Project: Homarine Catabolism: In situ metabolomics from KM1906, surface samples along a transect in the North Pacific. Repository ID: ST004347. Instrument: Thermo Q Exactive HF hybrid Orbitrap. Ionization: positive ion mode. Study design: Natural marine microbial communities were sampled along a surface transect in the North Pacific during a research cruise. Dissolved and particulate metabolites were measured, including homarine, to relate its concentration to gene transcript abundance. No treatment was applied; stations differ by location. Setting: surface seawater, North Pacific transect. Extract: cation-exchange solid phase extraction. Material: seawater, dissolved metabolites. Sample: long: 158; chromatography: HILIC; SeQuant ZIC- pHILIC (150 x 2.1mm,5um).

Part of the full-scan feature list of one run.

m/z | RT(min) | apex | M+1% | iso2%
266.915 | 16.92 | 1.8e4 | - | -
239.128 | 16.95 | 1.6e4 | - | -
98.061 | 16.95 | 1.5e4 | - | -
304.248 | 16.97 | 1.5e4 | - | -
124.041 | 16.98 | 2.2e4 | - | -
183.102 | 16.98 | 1.6e4 | - | -
370.982 | 17.00 | 1.8e4 | - | -
170.154 | 17.00 | 1.6e4 | - | -
241.004 | 17.00 | 1.5e4 | - | -
320.969 | 17.01 | 1.6e4 | - | -
480.861 | 17.01 | 1.5e4 | - | -
173.081 | 17.04 | 1.7e4 | - | -
129.957 | 17.06 | 1.9e4 | - | -
179.064 | 17.06 | 1.6e4 | - | -
197.017 | 17.06 | 1.4e4 | - | -
122.007 | 17.07 | 4.4e4 | - | -
457.879 | 17.07 | 2.8e4 | - | -
128.082 | 17.07 | 1.8e4 | - | -
344.892 | 17.09 | 2.7e4 | - | -
212.165 | 17.09 | 1.7e4 | - | -
214.906 | 17.09 | 1.5e4 | - | -
202.144 | 17.12 | 1.5e4 | - | -
139.075 | 17.14 | 1.6e4 | - | -
189.114 | 17.15 | 1.5e4 | - | -
478.866 | 17.17 | 4.5e4 | - | -
242.955 | 17.17 | 2.4e4 | - | -
86.097 | 17.18 | 1.5e4 | - | -
166.050 | 17.22 | 1.6e4 | - | -
143.011 | 17.22 | 1.5e4 | - | -
151.097 | 17.22 | 1.5e4 | - | -
77.039 | 17.23 | 4.0e4 | - | -
402.885 | 17.23 | 3.7e4 | - | -
124.041 | 17.23 | 2.6e4 | - | -
477.869 | 17.23 | 1.8e4 | - | -
261.121 | 17.23 | 1.8e4 | - | -
140.959 | 17.25 | 4.7e4 | - | -
381.880 | 17.25 | 2.0e4 | - | -
141.051 | 17.26 | 5.1e4 | - | -
422.870 | 17.28 | 4.8e4 | - | -
421.873 | 17.28 | 2.2e4 | - | -
73.077 | 17.28 | 1.7e4 | - | -
110.060 | 17.28 | 1.4e4 | - | -
300.885 | 17.29 | 4.5e4 | - | -
220.925 | 17.29 | 3.8e4 | - | -
506.853 | 17.29 | 1.9e4 | - | -
198.001 | 17.29 | 1.8e4 | - | -
214.906 | 17.29 | 1.7e4 | - | -
107.061 | 17.31 | 1.5e4 | - | -
179.011 | 17.32 | 1.5e4 | - | -
124.041 | 17.34 | 1.8e4 | - | -
200.968 | 17.34 | 1.6e4 | - | -
75.094 | 17.34 | 1.6e4 | - | -
203.956 | 17.36 | 6.5e4 | - | -
401.887 | 17.36 | 5.9e4 | - | -
404.859 | 17.36 | 2.1e4 | - | -
423.869 | 17.36 | 2.0e4 | - | -
378.863 | 17.36 | 1.7e4 | - | -
142.948 | 17.37 | 5.2e4 | - | -
274.894 | 17.37 | 1.9e4 | - | -
356.881 | 17.39 | 2.9e4 | - | -
124.042 | 17.40 | 1.8e4 | - | -
213.278 | 17.40 | 1.5e4 | - | -
234.918 | 17.42 | 6.8e4 | - | -
315.921 | 17.42 | 1.9e4 | - | -
333.056 | 17.42 | 1.8e4 | - | -
304.937 | 17.42 | 1.5e4 | - | -
202.144 | 17.42 | 1.5e4 | - | -
186.944 | 17.43 | 4.4e4 | - | -
120.972 | 17.43 | 3.8e4 | - | -
240.918 | 17.43 | 3.8e4 | - | -
124.051 | 17.43 | 2.9e4 | - | -
214.984 | 17.43 | 1.9e4 | - | -
304.248 | 17.43 | 1.7e4 | - | -
107.967 | 17.43 | 1.6e4 | - | -
280.900 | 17.43 | 1.5e4 | - | -
72.045 | 17.45 | 1.6e4 | - | -
280.163 | 17.47 | 1.7e4 | - | -
277.098 | 17.48 | 1.9e4 | - | -
171.102 | 17.48 | 1.6e4 | - | -
193.002 | 17.50 | 2.0e4 | - | -
202.933 | 17.50 | 1.6e4 | - | -
170.154 | 17.50 | 1.6e4 | - | -
452.881 | 17.53 | 3.1e4 | - | -
230.175 | 17.53 | 1.5e4 | - | -
186.912 | 17.53 | 1.4e4 | - | -
479.863 | 17.54 | 2.4e4 | - | -
186.953 | 17.54 | 2.2e4 | - | -
480.861 | 17.54 | 1.6e4 | - | -
125.108 | 17.56 | 1.5e4 | - | -
96.958 | 17.57 | 7.2e4 | - | -
268.893 | 17.57 | 3.5e4 | - | -
274.910 | 17.57 | 2.1e4 | - | -
164.930 | 17.59 | 3.7e4 | - | -
375.938 | 17.59 | 3.1e4 | - | -
124.041 | 17.59 | 2.6e4 | - | -
171.959 | 17.59 | 1.8e4 | - | -
297.960 | 17.59 | 1.7e4 | - | -
280.900 | 17.59 | 1.6e4 | - | -
141.051 | 17.61 | 5.5e4 | - | -
159.065 | 17.61 | 1.7e4 | - | -
165.068 | 17.62 | 1.7e4 | - | -
184.920 | 17.64 | 1.8e4 | - | -
364.867 | 17.64 | 1.7e4 | - | -
71.050 | 17.64 | 1.5e4 | - | -
275.928 | 17.65 | 2.3e4 | - | -
242.907 | 17.65 | 1.8e4 | - | -
296.918 | 17.65 | 1.7e4 | - | -
197.017 | 17.65 | 1.6e4 | - | -
230.916 | 17.65 | 1.6e4 | - | -
294.972 | 17.65 | 1.5e4 | - | -
136.950 | 17.67 | 4.1e4 | - | -
182.027 | 17.67 | 1.5e4 | - | -
279.903 | 17.67 | 1.5e4 | - | -
208.935 | 17.68 | 2.2e4 | - | -
374.904 | 17.70 | 2.0e4 | - | -
370.982 | 17.70 | 1.5e4 | - | -
151.112 | 17.70 | 1.5e4 | - | -
418.894 | 17.72 | 1.6e4 | - | -
640.787 | 17.75 | 2.8e4 | - | -
344.808 | 17.75 | 1.8e4 | - | -
495.849 | 17.76 | 2.2e4 | - | -
562.810 | 17.76 | 2.1e4 | - | -
198.149 | 17.76 | 1.8e4 | - | -
251.985 | 17.76 | 1.7e4 | - | -
684.750 | 17.76 | 1.6e4 | - | -
403.874 | 17.76 | 1.5e4 | - | -
136.022 | 17.78 | 6.2e4 | - | -
384.830 | 17.78 | 2.8e4 | - | -
662.769 | 17.78 | 2.6e4 | - | -
368.827 | 17.78 | 1.5e4 | - | -
188.128 | 17.78 | 1.5e4 | - | -
110.060 | 17.78 | 1.5e4 | - | -
404.871 | 17.79 | 1.6e4 | - | -
319.880 | 17.81 | 4.5e4 | - | -
569.827 | 17.81 | 3.3e4 | - | -
172.116 | 17.81 | 1.9e4 | - | -
517.862 | 17.81 | 1.9e4 | - | -
172.097 | 17.81 | 1.8e4 | - | -
173.081 | 17.81 | 1.7e4 | - | -
502.787 | 17.82 | 7.5e4 | - | -
781.695 | 17.82 | 5.1e4 | - | -
602.747 | 17.82 | 3.6e4 | - | -
535.781 | 17.82 | 2.9e4 | - | -
584.791 | 17.82 | 2.1e4 | - | -
302.991 | 17.82 | 2.0e4 | - | -
531.885 | 17.82 | 2.0e4 | - | -
579.781 | 17.82 | 1.6e4 | - | -
591.809 | 17.82 | 1.6e4 | - | -
522.817 | 17.82 | 1.6e4 | - | -
285.964 | 17.84 | 7.2e4 | - | -
300.844 | 17.84 | 6.0e4 | - | -
798.721 | 17.84 | 4.8e4 | - | -
542.890 | 17.84 | 4.6e4 | - | -
77.039 | 17.84 | 4.4e4 | - | -
264.893 | 17.84 | 4.0e4 | - | -
592.836 | 17.84 | 3.1e4 | - | -
516.863 | 17.84 | 3.1e4 | - | -
788.811 | 17.84 | 2.8e4 | - | -
786.650 | 17.84 | 2.7e4 | - | -
576.806 | 17.84 | 2.5e4 | - | -
603.743 | 17.84 | 2.5e4 | - | -
521.819 | 17.84 | 2.4e4 | - | -
540.741 | 17.84 | 2.2e4 | - | -
286.874 | 17.84 | 2.2e4 | - | -
808.631 | 17.84 | 2.2e4 | - | -
759.713 | 17.84 | 2.1e4 | - | -
276.964 | 17.84 | 1.8e4 | - | -
539.842 | 17.84 | 1.8e4 | - | -
776.739 | 17.86 | 7.4e4 | - | -
793.766 | 17.86 | 6.2e4 | - | -
547.845 | 17.86 | 5.6e4 | - | -
771.784 | 17.86 | 4.5e4 | - | -
423.915 | 17.86 | 2.2e4 | - | -
557.762 | 17.86 | 2.1e4 | - | -
562.720 | 17.86 | 2.0e4 | - | -
439.884 | 17.86 | 2.0e4 | - | -
108.081 | 17.86 | 1.9e4 | - | -
98.061 | 17.86 | 1.6e4 | - | -
754.758 | 17.87 | 5.4e4 | - | -
597.791 | 17.87 | 4.7e4 | - | -
803.677 | 17.87 | 4.2e4 | - | -
298.959 | 17.87 | 3.0e4 | - | -
624.728 | 17.87 | 2.5e4 | - | -
581.760 | 17.87 | 2.2e4 | - | -
619.773 | 17.87 | 1.9e4 | - | -
337.890 | 17.87 | 1.9e4 | - | -
320.929 | 17.87 | 1.6e4 | - | -
340.348 | 17.87 | 1.5e4 | - | -
101.035 | 17.87 | 1.4e4 | - | -
590.715 | 17.89 | 3.0e4 | - | -
124.041 | 17.89 | 1.9e4 | - | -
183.102 | 17.89 | 1.6e4 | - | -
303.903 | 17.90 | 2.6e4 | - | -
233.123 | 17.90 | 1.5e4 | - | -
366.911 | 17.92 | 3.3e4 | - | -
258.937 | 17.92 | 2.5e4 | - | -
352.937 | 17.92 | 2.4e4 | - | -
490.894 | 17.92 | 2.2e4 | - | -
574.825 | 17.92 | 1.9e4 | - | -
400.900 | 17.92 | 1.9e4 | - | -
